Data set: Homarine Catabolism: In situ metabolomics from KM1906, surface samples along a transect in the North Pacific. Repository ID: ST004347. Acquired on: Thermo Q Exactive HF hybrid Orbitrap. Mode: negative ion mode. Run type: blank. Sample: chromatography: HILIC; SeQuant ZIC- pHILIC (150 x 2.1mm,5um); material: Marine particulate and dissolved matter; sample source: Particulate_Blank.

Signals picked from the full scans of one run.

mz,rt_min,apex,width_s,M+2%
348.869,12.46,7.2e4,25,-
433.109,12.46,6.7e4,9,-
219.175,12.46,6.0e4,8,-
255.923,12.46,5.6e4,13,-
129.018,12.46,5.4e4,30,-
195.906,12.46,5.2e4,5,-
82.029,12.48,1.6e5,5,-
82.040,12.48,7.3e4,12,-
81.045,12.48,6.0e4,6,-
61.115,12.49,1.4e5,22,-
125.899,12.49,9.2e4,36,-
375.119,12.51,3.0e5,13,-
355.154,12.51,9.4e4,15,-
227.039,12.51,8.9e4,5,-
389.126,12.51,8.5e4,12,-
375.131,12.52,5.5e4,13,-
212.240,12.54,6.3e4,6,-
77.053,12.55,2.5e5,14,-
147.029,12.55,1.7e5,32,-
212.131,12.55,1.0e5,9,-
170.832,12.55,6.7e4,15,-
221.943,12.55,4.6e4,7,-
116.949,12.57,1.2e5,90,-
227.042,12.57,7.9e4,20,-
120.037,12.57,6.7e4,13,-
135.035,12.57,5.7e4,9,-
112.998,12.57,5.0e4,13,-
230.967,12.57,4.1e4,4,-
161.023,12.57,3.9e4,5,-
63.961,12.60,5.9e4,35,-
212.937,12.60,5.7e4,7,-
194.970,12.60,4.5e4,8,-
184.937,12.61,1.1e5,30,-
102.026,12.61,5.6e4,14,-
238.949,12.61,4.9e4,7,-
117.018,12.63,3.1e5,18,-
150.066,12.63,6.9e4,6,-
114.019,12.63,6.0e4,6,-
61.001,12.64,3.3e5,16,-
157.997,12.64,7.8e4,43,-
288.958,12.64,5.2e4,11,-
158.016,12.64,4.4e4,14,-
124.016,12.64,3.6e4,6,-
257.948,12.67,7.4e4,33,-
135.970,12.69,7.6e4,52,-
115.075,12.70,3.2e5,102,-
152.970,12.70,2.1e5,66,-
212.017,12.70,1.1e5,51,-
253.925,12.70,5.5e4,7,-
146.024,12.70,5.1e4,23,-
136.948,12.70,3.9e4,5,-
107.049,12.70,3.9e4,9,-
187.097,12.72,5.3e4,8,-
238.949,12.73,6.2e4,6,-
93.020,12.73,5.1e4,10,-
137.940,12.75,3.8e5,99,-
171.015,12.75,3.0e5,17,-
123.993,12.75,3.8e4,17,-
157.051,12.76,1.1e5,5,-
134.035,12.76,1.0e5,9,-
123.055,12.76,1.0e5,14,-
150.066,12.76,9.8e4,6,-
148.051,12.76,9.1e4,8,-
158.016,12.76,7.3e4,18,-
250.963,12.76,6.2e4,12,-
72.992,12.76,6.0e4,62,-
230.967,12.76,5.8e4,9,-
186.078,12.76,5.7e4,7,-
110.035,12.76,5.7e4,7,-
109.941,12.78,1.5e5,10,-
61.017,12.79,2.6e5,12,-
211.911,12.79,1.7e5,12,-
227.040,12.79,9.4e4,42,-
174.940,12.79,4.2e4,20,-
61.017,12.81,1.7e5,14,-
311.169,12.81,1.0e5,18,-
212.240,12.81,9.0e4,10,-
219.175,12.84,6.9e4,7,-
103.039,12.84,6.8e4,16,-
117.091,12.85,1.4e5,82,-
172.007,12.87,4.9e4,8,-
227.058,12.89,5.0e4,16,-
151.039,12.90,5.4e4,23,-
118.040,12.92,8.5e4,5,-
107.043,12.92,8.2e4,12,-
227.202,12.92,5.9e4,7,-
300.924,12.92,5.7e4,50,-
129.018,12.92,3.9e4,15,-
121.051,12.93,1.4e5,6,-
135.035,12.93,6.0e4,34,-
288.958,12.93,5.5e4,14,-
109.040,12.95,3.8e5,6,-
83.024,12.95,3.6e5,6,-
145.051,12.95,1.9e5,5,-
163.062,12.95,1.2e5,14,-
136.051,12.95,1.1e5,10,-
130.040,12.95,9.7e4,16,-
157.051,12.95,9.4e4,10,-
110.035,12.95,9.3e4,7,-
81.045,12.95,8.1e4,9,-
136.978,12.95,7.2e4,15,-
150.066,12.95,7.1e4,14,-
133.051,12.95,6.3e4,5,-
111.936,12.95,5.9e4,7,-
111.055,12.95,5.9e4,9,-
122.034,12.95,5.4e4,7,-
147.067,12.95,5.4e4,9,-
82.040,12.96,1.1e5,7,-
82.029,12.96,1.1e5,11,-
139.937,12.96,7.8e4,55,-
65.997,12.98,6.4e4,11,-
93.017,12.99,5.0e4,4,-
134.985,12.99,4.8e4,13,-
123.951,12.99,4.1e4,6,-
112.984,13.01,3.4e4,10,-
187.097,13.02,5.4e4,8,-
98.955,13.04,8.2e4,34,-
71.013,13.04,6.8e4,43,-
206.163,13.04,5.4e4,10,-
206.952,13.04,4.7e4,12,-
250.963,13.05,3.8e4,5,-
199.170,13.07,1.3e5,42,-
185.010,13.07,5.6e4,11,-
193.972,13.08,9.8e4,26,-
181.013,13.08,6.1e4,9,-
95.024,13.10,8.5e4,5,-
311.169,13.11,6.3e4,9,-
311.897,13.11,6.1e4,14,-
103.039,13.13,6.1e4,7,-
112.998,13.14,7.1e4,6,-
348.870,13.14,6.1e4,16,-
63.961,13.14,3.6e4,15,-
227.202,13.16,6.1e4,5,-
150.950,13.16,4.7e4,9,-
195.906,13.16,4.7e4,14,-
123.929,13.16,3.6e4,7,-
61.017,13.19,2.9e5,7,-
114.935,13.19,7.2e4,37,-
152.985,13.22,1.1e5,14,-
194.970,13.22,4.9e4,17,-
221.445,13.23,5.7e4,15,-
74.024,13.23,3.9e4,11,-
212.017,13.25,1.1e5,34,-
183.457,13.25,4.9e4,11,-
61.036,13.25,4.7e4,14,-
116.927,13.26,2.5e5,44,-
288.958,13.26,7.3e4,34,-
156.943,13.26,5.0e4,15,-
134.984,13.28,5.1e4,9,-
250.963,13.28,4.5e4,9,-
230.955,13.29,5.8e4,21,-
133.013,13.31,1.8e5,19,-
157.997,13.31,7.0e4,43,-
103.003,13.32,2.7e5,43,-
173.977,13.32,9.0e4,71,-
124.021,13.32,4.0e4,5,-
61.001,13.34,2.1e5,18,-
227.202,13.34,4.9e4,9,-
227.057,13.37,6.2e4,27,-
187.097,13.37,5.9e4,15,-
194.970,13.38,5.8e4,10,-
257.948,13.40,6.0e4,17,-
143.070,13.41,6.0e4,15,-
103.998,13.41,5.4e4,31,-
135.035,13.41,4.7e4,14,-
89.023,13.44,1.2e5,38,-
80.011,13.44,1.1e5,29,-
78.966,13.46,1.7e5,117,-
219.175,13.46,6.1e4,23,-
63.961,13.46,5.8e4,15,-
210.931,13.46,5.5e4,9,-
124.002,13.46,4.4e4,9,-
65.013,13.47,3.7e5,6,-
148.051,13.47,3.6e5,5,-
92.024,13.47,3.3e5,5,-
121.051,13.47,3.3e5,4,-
131.035,13.47,3.2e5,6,-
68.013,13.47,3.1e5,5,-
136.051,13.47,2.9e5,6,-
134.035,13.47,2.8e5,7,-
157.051,13.47,2.7e5,6,-
210.059,13.47,2.6e5,34,-
122.035,13.47,2.6e5,5,-
120.056,13.47,2.6e5,5,-
105.045,13.47,2.5e5,5,-
118.040,13.47,2.2e5,5,-
82.029,13.47,2.1e5,6,-
82.040,13.47,2.1e5,5,-
130.040,13.47,2.1e5,6,-
171.067,13.47,2.0e5,9,-
95.024,13.47,1.8e5,5,-
186.078,13.47,1.8e5,15,-
159.067,13.47,1.7e5,16,-
133.051,13.47,1.7e5,5,-
124.051,13.47,1.7e5,6,-
107.024,13.47,1.6e5,6,-
123.055,13.47,1.6e5,18,-
65.997,13.47,1.2e5,6,-
147.067,13.47,1.2e5,18,-
146.071,13.47,1.2e5,6,-
189.078,13.47,1.1e5,6,-
111.019,13.47,9.4e4,8,-
108.019,13.47,9.1e4,5,-
190.073,13.47,6.5e4,9,-
94.029,13.47,5.9e4,5,-
150.950,13.47,5.5e4,5,-
123.932,13.47,4.1e4,11,-
142.962,13.49,7.7e4,29,-
93.018,13.49,5.7e4,19,-
311.169,13.49,5.6e4,20,-
151.039,13.49,4.5e4,8,-
61.115,13.50,1.6e5,34,-
103.039,13.50,6.3e4,33,-
61.001,13.52,2.1e5,5,-
136.978,13.52,6.6e4,8,-
174.974,13.53,8.5e4,26,-
94.956,13.53,5.8e4,20,-
180.958,13.55,7.3e4,43,-
283.638,13.55,7.2e4,169,-
72.992,13.55,6.1e4,19,-
339.905,13.55,5.4e4,5,-
148.112,13.56,1.1e5,24,-
71.013,13.56,9.0e4,24,-
198.078,13.56,8.4e4,20,-
76.997,13.56,7.9e4,16,-
119.060,13.56,5.0e4,7,-
61.001,13.58,2.6e5,62,-
212.132,13.58,1.2e5,23,-
283.630,13.59,6.6e4,55,-
211.277,13.61,1.2e5,32,-
135.970,13.61,7.4e4,9,-
157.000,13.61,6.9e4,144,-
141.965,13.62,6.6e4,21,-
172.976,13.64,2.3e5,168,-
93.008,13.64,9.0e4,11,-
138.066,13.64,8.7e4,5,-
238.949,13.64,6.5e4,14,-
194.970,13.64,6.4e4,16,-
68.013,13.65,3.4e5,4,-
82.029,13.65,3.0e5,4,-
163.062,13.65,2.8e5,4,-
82.040,13.65,2.5e5,3,-
65.997,13.65,2.2e5,4,-
110.035,13.65,2.2e5,4,-
150.066,13.65,2.1e5,6,-
124.051,13.65,2.1e5,4,-
66.009,13.65,2.0e5,4,-
95.024,13.65,1.9e5,5,-
81.045,13.65,1.9e5,4,-
86.024,13.65,1.8e5,7,-
175.062,13.65,1.7e5,18,-
75.008,13.65,1.4e5,100,-
187.062,13.65,1.2e5,8,-
111.019,13.65,1.2e5,6,-
144.056,13.65,1.1e5,7,-
111.055,13.65,1.0e5,5,-
114.019,13.65,8.1e4,31,-
96.056,13.65,7.3e4,5,-
94.029,13.65,6.4e4,7,-
221.445,13.67,5.1e4,6,-
138.019,13.70,1.4e5,11,-
61.017,13.70,1.2e5,21,-
134.985,13.70,5.8e4,18,-
219.175,13.70,5.3e4,5,-
155.946,13.72,7.5e4,43,-
220.944,13.73,9.1e4,79,-
300.924,13.73,7.9e4,20,-
254.924,13.73,7.8e4,7,-
162.066,13.73,7.5e4,9,-
112.998,13.73,6.6e4,39,-
221.943,13.75,5.5e4,7,-
136.978,13.76,6.8e4,17,-
61.036,13.76,5.7e4,10,-
256.424,13.78,8.7e4,7,-
146.035,13.78,5.3e4,9,-
187.097,13.78,5.1e4,8,-
136.957,13.79,1.4e5,164,-
129.055,13.79,8.9e4,23,-
107.049,13.79,4.2e4,6,-
61.001,13.81,2.2e5,5,-
212.019,13.81,1.1e5,5,-
140.965,13.82,3.8e5,170,-
118.040,13.82,2.1e5,6,-
122.035,13.82,1.4e5,6,-
147.067,13.82,1.3e5,7,-
90.009,13.82,9.8e4,8,-
63.961,13.82,5.8e4,6,-
206.952,13.82,5.0e4,7,-
367.036,13.84,1.5e5,13,-
258.944,13.84,8.9e4,43,-
258.921,13.84,5.7e4,9,-
196.946,13.84,4.8e4,9,-
143.070,13.85,6.9e4,8,-
235.121,13.85,6.3e4,8,-
172.007,13.85,5.6e4,9,-
159.011,13.85,4.8e4,6,-
136.051,13.87,2.3e5,10,-
68.013,13.87,2.1e5,9,-
110.035,13.87,1.4e5,5,-
95.024,13.87,9.6e4,8,-
66.009,13.87,9.5e4,7,-
102.988,13.87,8.8e4,28,-
185.010,13.87,5.8e4,7,-
74.024,13.87,5.7e4,8,-
116.927,13.88,2.1e5,10,-
253.923,13.90,9.8e4,7,-
252.921,13.91,1.9e5,5,-
138.970,13.93,2.1e5,5,-
157.123,13.94,3.4e5,175,-
214.917,13.94,2.7e5,6,-
98.966,13.94,2.2e5,5,-
61.998,13.96,2.5e5,21,-
91.021,13.97,3.4e5,81,-
238.879,13.97,3.0e5,6,-
143.107,13.97,2.8e5,175,-
152.917,13.99,3.2e5,4,-
249.977,14.00,3.6e5,179,-
176.932,14.05,3.2e5,12,-
178.912,14.36,3.1e5,7,-
152.917,14.37,3.1e5,18,-
205.159,14.42,3.8e5,335,-
97.965,14.42,3.6e5,11,-
61.017,14.47,3.1e5,12,-
238.879,14.48,2.7e5,14,-
121.028,14.51,3.6e5,7,-
143.107,14.51,2.9e5,45,-
93.033,14.56,2.9e5,131,-
196.885,14.59,2.2e5,13,-
96.984,14.60,1.5e5,43,-
61.115,14.62,1.5e5,18,-
258.874,14.64,1.9e5,8,-
65.013,14.65,2.7e5,5,-
68.013,14.65,2.7e5,4,-
92.024,14.65,2.1e5,10,-
256.236,14.65,1.5e5,9,-
171.138,14.67,1.4e5,10,-
117.018,14.67,1.3e5,29,-
253.914,14.70,1.8e5,7,-
175.936,14.70,1.7e5,10,-
84.008,14.70,9.8e4,57,-
130.040,14.71,2.2e5,10,-
118.040,14.71,2.1e5,8,-
330.892,14.71,1.9e5,8,-
61.017,14.71,1.8e5,20,-
215.009,14.71,1.6e5,16,-
157.051,14.73,1.6e5,9,-
165.018,14.73,1.5e5,36,-
147.067,14.73,1.5e5,6,-
175.062,14.73,1.3e5,7,-
374.899,14.73,1.2e5,5,-
110.975,14.73,6.4e4,11,-
121.051,14.74,2.0e5,15,-
254.911,14.74,1.6e5,10,-
146.071,14.74,8.4e4,8,-
348.903,14.76,2.9e5,13,-
90.009,14.76,1.0e5,8,-
145.051,14.77,3.7e5,8,-
120.056,14.77,2.6e5,10,-
136.051,14.77,2.5e5,11,-
122.035,14.77,2.4e5,10,-
163.062,14.77,2.2e5,9,-
148.051,14.77,2.2e5,9,-
81.045,14.77,2.0e5,6,-
134.035,14.77,1.8e5,10,-
159.067,14.77,1.7e5,11,-
227.057,14.77,1.5e5,4,-
80.916,14.77,1.5e5,36,-
162.066,14.77,1.2e5,5,-
107.024,14.77,1.1e5,8,-
98.966,14.77,1.0e5,10,-
237.124,14.77,7.0e4,15,-
100.959,14.77,6.1e4,9,-
133.013,14.77,5.0e4,8,-
157.011,14.79,1.2e5,6,-
276.866,14.79,8.7e4,16,-
148.112,14.79,7.5e4,7,-
227.048,14.80,1.3e5,19,-
234.923,14.80,1.1e5,16,-
200.986,14.82,1.4e5,18,-
337.906,14.82,1.3e5,15,-
189.040,14.82,1.0e5,13,-
88.987,14.83,1.3e5,6,-
196.928,14.85,1.8e5,46,-
148.051,14.90,1.8e5,5,-
253.922,14.90,9.5e4,46,-
211.911,14.91,2.1e5,5,-
98.966,14.91,1.3e5,13,-
135.982,14.91,1.1e5,28,-
92.959,14.91,6.7e4,10,-
162.893,14.91,5.2e4,8,-
124.042,14.91,4.5e4,16,-
97.009,14.93,2.6e5,7,-
212.236,14.93,2.1e5,8,-
296.869,14.94,6.3e4,10,-
234.872,14.96,2.2e5,35,-
151.039,14.96,7.6e4,10,-
136.978,14.96,7.3e4,5,-
237.871,14.97,2.4e5,41,-
130.040,14.97,2.2e5,14,-
288.950,14.97,8.1e4,11,-
